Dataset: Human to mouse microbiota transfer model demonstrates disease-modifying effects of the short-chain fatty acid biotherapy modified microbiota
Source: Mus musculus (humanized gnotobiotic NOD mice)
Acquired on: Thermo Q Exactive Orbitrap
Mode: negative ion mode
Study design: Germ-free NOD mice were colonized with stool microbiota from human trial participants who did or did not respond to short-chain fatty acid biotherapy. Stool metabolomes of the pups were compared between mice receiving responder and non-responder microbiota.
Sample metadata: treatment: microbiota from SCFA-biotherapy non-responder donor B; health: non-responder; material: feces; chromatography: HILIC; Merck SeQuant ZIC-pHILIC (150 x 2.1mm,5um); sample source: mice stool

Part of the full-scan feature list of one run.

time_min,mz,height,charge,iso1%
12.94,99.0450,4.5e5,-,-
12.94,291.0683,3.3e5,-,-
12.94,195.0387,3.2e5,-,-
12.94,288.0809,3.2e5,-,-
12.94,110.0246,2.6e5,-,-
12.95,220.1188,1.9e6,-,-
12.95,197.0453,1.3e6,-,-
12.95,231.0984,6.3e5,-,-
12.95,357.0769,3.2e5,-,-
12.97,158.1184,1.4e6,1,11
12.97,185.0123,3.6e5,-,-
12.97,354.1420,3.0e5,-,-
12.97,165.0665,3.0e5,-,-
12.98,167.0208,1.5e6,-,-
12.98,316.0879,3.5e5,-,-
12.98,326.0837,3.0e5,-,-
12.98,144.1029,2.5e5,-,-
12.98,339.1924,2.5e5,-,-
12.98,347.0962,2.4e5,-,-
13.00,242.0409,2.0e6,-,-
13.00,308.0125,9.0e5,-,-
13.00,239.0768,6.9e5,-,-
13.00,89.0240,4.8e5,-,-
13.00,432.1504,3.0e5,-,-
13.00,368.0976,2.8e5,-,-
13.00,452.3313,2.3e5,-,-
13.01,267.0720,1.8e6,-,-
13.01,165.0549,5.9e5,-,-
13.01,419.1407,5.8e5,-,-
13.01,187.0224,5.3e5,-,-
13.01,165.0635,3.8e5,-,-
13.01,434.1656,2.8e5,-,-
13.01,226.0107,2.6e5,-,-
13.01,384.1645,2.5e5,-,-
13.03,253.0928,2.0e6,-,-
13.03,362.1829,1.6e6,-,-
13.03,289.0692,8.5e5,-,-
13.03,343.0311,7.0e5,-,-
13.03,545.1708,4.7e5,-,-
13.03,328.1335,3.3e5,-,-
13.03,714.4749,2.6e5,-,-
13.04,245.1140,1.6e6,-,-
13.04,113.0355,1.5e6,-,-
13.04,275.1081,6.6e5,-,-
13.04,468.1718,5.2e5,-,-
13.04,206.1032,3.2e5,-,-
13.04,230.1143,3.0e5,-,-
13.04,383.1212,2.9e5,-,-
13.04,340.1129,2.8e5,-,-
13.04,229.0828,2.6e5,-,-
13.04,348.0050,2.6e5,-,-
13.04,539.1031,2.5e5,-,-
13.06,190.0936,1.1e6,-,-
13.06,145.0617,9.6e5,-,-
13.06,232.0934,5.6e5,-,-
13.06,246.0441,3.1e5,-,-
13.06,212.0755,2.6e5,-,-
13.07,282.1091,1.8e6,1,17
13.07,280.1038,1.5e6,-,-
13.07,151.0610,4.0e5,-,-
13.07,461.1508,3.0e5,-,-
13.07,489.1453,2.7e5,-,-
13.09,237.0403,2.2e6,1,11
13.09,216.0511,1.3e6,-,-
13.09,132.0664,4.4e5,-,-
13.09,300.0719,2.9e5,-,-
13.09,492.1809,2.8e5,-,-
13.09,403.1455,2.5e5,-,-
13.11,363.1862,3.7e5,-,-
13.11,163.0398,2.9e5,-,-
13.11,220.0599,2.3e5,-,-
13.12,296.0861,8.1e5,-,-
13.12,258.1085,7.3e5,-,-
13.12,242.0666,6.2e5,-,-
13.12,411.0580,5.2e5,-,-
13.14,281.0878,8.4e5,-,-
13.15,201.0401,1.0e6,-,-
13.15,293.0449,4.2e5,-,-
13.15,234.0616,3.6e5,-,-
13.15,386.1302,3.1e5,-,-
13.15,345.1088,2.8e5,-,-
13.17,180.9811,2.0e6,-,-
13.17,428.1424,1.0e6,1,30
13.17,450.1263,3.7e5,-,-
13.18,272.1727,5.0e5,-,-
13.18,159.0661,2.7e5,-,-
13.18,397.1613,2.4e5,-,-
13.20,161.0564,3.2e5,-,-
13.20,279.0723,3.1e5,-,-
13.20,416.1781,3.0e5,-,-
13.20,283.0788,2.9e5,-,-
13.21,164.0387,1.2e6,-,-
13.21,182.9966,1.2e6,-,-
13.21,89.0241,4.9e5,-,-
13.21,165.0664,3.0e5,-,-
13.21,403.1023,2.8e5,-,-
13.21,387.2242,2.6e5,-,-
13.21,307.0663,2.5e5,-,-
13.21,314.0706,2.4e5,-,-
13.23,256.0593,5.3e5,-,-
